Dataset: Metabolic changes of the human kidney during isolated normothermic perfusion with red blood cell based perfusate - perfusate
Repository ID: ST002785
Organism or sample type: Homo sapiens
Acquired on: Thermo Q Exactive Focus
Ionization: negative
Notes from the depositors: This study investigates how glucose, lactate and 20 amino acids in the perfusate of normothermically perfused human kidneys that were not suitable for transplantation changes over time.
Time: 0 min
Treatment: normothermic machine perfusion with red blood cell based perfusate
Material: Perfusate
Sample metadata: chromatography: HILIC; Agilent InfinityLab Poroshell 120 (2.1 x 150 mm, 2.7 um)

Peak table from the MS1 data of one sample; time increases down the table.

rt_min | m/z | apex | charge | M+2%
1.50 | 434.991 | 1.4e5 | - | -
1.50 | 356.171 | 1.3e5 | - | -
1.50 | 494.437 | 1.3e5 | - | -
1.50 | 197.154 | 1.2e5 | - | -
1.50 | 541.456 | 1.1e5 | - | -
1.50 | 226.987 | 1.1e5 | - | -
1.50 | 180.878 | 1.1e5 | - | -
1.50 | 581.049 | 9.8e4 | - | -
1.50 | 249.150 | 9.3e4 | - | -
1.50 | 299.370 | 8.8e4 | - | -
1.50 | 303.002 | 8.6e4 | - | -
1.50 | 195.139 | 8.5e4 | - | -
1.50 | 421.332 | 7.9e4 | - | -
1.50 | 270.399 | 7.8e4 | - | -
1.51 | 151.051 | 2.6e5 | - | -
1.51 | 213.149 | 2.4e5 | - | -
1.51 | 447.348 | 2.4e5 | - | -
1.51 | 183.139 | 2.3e5 | - | -
1.51 | 537.416 | 2.3e5 | - | -
1.51 | 449.364 | 2.0e5 | - | -
1.51 | 397.480 | 1.9e5 | - | -
1.51 | 508.743 | 1.8e5 | - | -
1.51 | 495.406 | 1.8e5 | - | -
1.51 | 425.364 | 1.8e5 | - | -
1.51 | 399.348 | 1.8e5 | - | -
1.51 | 463.342 | 1.7e5 | - | -
1.51 | 465.359 | 1.7e5 | - | -
1.51 | 306.013 | 1.7e5 | - | -
1.51 | 303.039 | 1.6e5 | - | -
1.51 | 591.462 | 1.5e5 | - | -
1.51 | 519.405 | 1.4e5 | - | -
1.51 | 187.134 | 1.4e5 | - | -
1.51 | 173.118 | 1.4e5 | - | -
1.51 | 517.390 | 1.4e5 | - | -
1.51 | 433.066 | 1.3e5 | - | -
1.51 | 343.212 | 1.3e5 | - | -
1.51 | 295.227 | 1.3e5 | - | -
1.51 | 215.165 | 1.3e5 | - | -
1.51 | 222.315 | 1.3e5 | - | -
1.51 | 229.181 | 1.3e5 | - | -
1.51 | 575.468 | 1.2e5 | - | -
1.51 | 185.118 | 1.1e5 | - | -
1.51 | 573.451 | 1.1e5 | - | -
1.51 | 493.389 | 1.1e5 | - | -
1.51 | 226.024 | 1.1e5 | - | -
1.51 | 437.025 | 1.1e5 | - | -
1.51 | 221.154 | 1.1e5 | - | -
1.51 | 385.154 | 1.0e5 | - | -
1.51 | 211.134 | 9.8e4 | - | -
1.51 | 555.153 | 9.5e4 | - | -
1.51 | 155.071 | 9.5e4 | - | -
1.51 | 401.148 | 9.4e4 | - | -
1.51 | 75.009 | 9.3e4 | - | -
1.51 | 369.301 | 8.7e4 | - | -
1.51 | 439.343 | 8.7e4 | - | -
1.51 | 257.176 | 8.7e4 | - | -
1.51 | 229.144 | 8.4e4 | - | -
1.51 | 313.238 | 1.9e5 | - | -
1.51 | 169.123 | 1.6e5 | - | -
1.51 | 325.201 | 1.1e5 | - | -
1.51 | 243.018 | 1.0e5 | - | -
1.51 | 125.097 | 8.9e4 | - | -
1.51 | 491.374 | 8.6e4 | - | -
1.51 | 150.988 | 8.4e4 | - | -
1.51 | 283.155 | 7.3e4 | - | -
1.51 | 250.343 | 7.1e4 | - | -
1.52 | 383.174 | 1.5e5 | - | -
1.52 | 309.204 | 1.2e5 | - | -
1.52 | 185.082 | 1.1e5 | - | -
1.52 | 185.045 | 1.1e5 | - | -
1.52 | 370.060 | 1.1e5 | - | -
1.52 | 159.102 | 9.4e4 | - | -
1.52 | 308.060 | 8.8e4 | - | -
1.52 | 155.108 | 8.2e4 | - | -
1.52 | 168.050 | 6.9e4 | - | -
1.52 | 430.193 | 1.9e5 | - | -
1.52 | 146.908 | 1.7e5 | - | -
1.52 | 311.135 | 1.1e5 | - | -
1.52 | 428.103 | 1.1e5 | - | -
1.52 | 130.059 | 8.9e4 | - | -
1.52 | 96.976 | 8.3e4 | - | -
1.52 | 182.009 | 7.5e4 | - | -
1.53 | 227.041 | 2.5e5 | - | -
1.53 | 130.087 | 1.2e5 | - | -
1.53 | 364.056 | 8.1e4 | - | -
1.53 | 241.084 | 6.6e4 | - | -
1.53 | 125.900 | 6.2e4 | - | -
1.53 | 332.084 | 1.3e5 | - | -
1.53 | 168.019 | 7.9e4 | - | -
1.53 | 98.972 | 6.8e4 | - | -
1.54 | 150.056 | 1.3e5 | - | -
1.54 | 148.907 | 9.6e4 | - | -
1.54 | 160.914 | 7.2e4 | - | -
1.54 | 85.029 | 6.9e4 | - | -
1.54 | 213.124 | 6.2e4 | - | -
1.54 | 164.056 | 5.6e4 | - | -
1.54 | 319.152 | 3.1e4 | - | -
1.54 | 142.020 | 2.5e5 | - | -
1.54 | 123.902 | 1.9e5 | - | -
1.55 | 99.006 | 1.1e5 | - | -
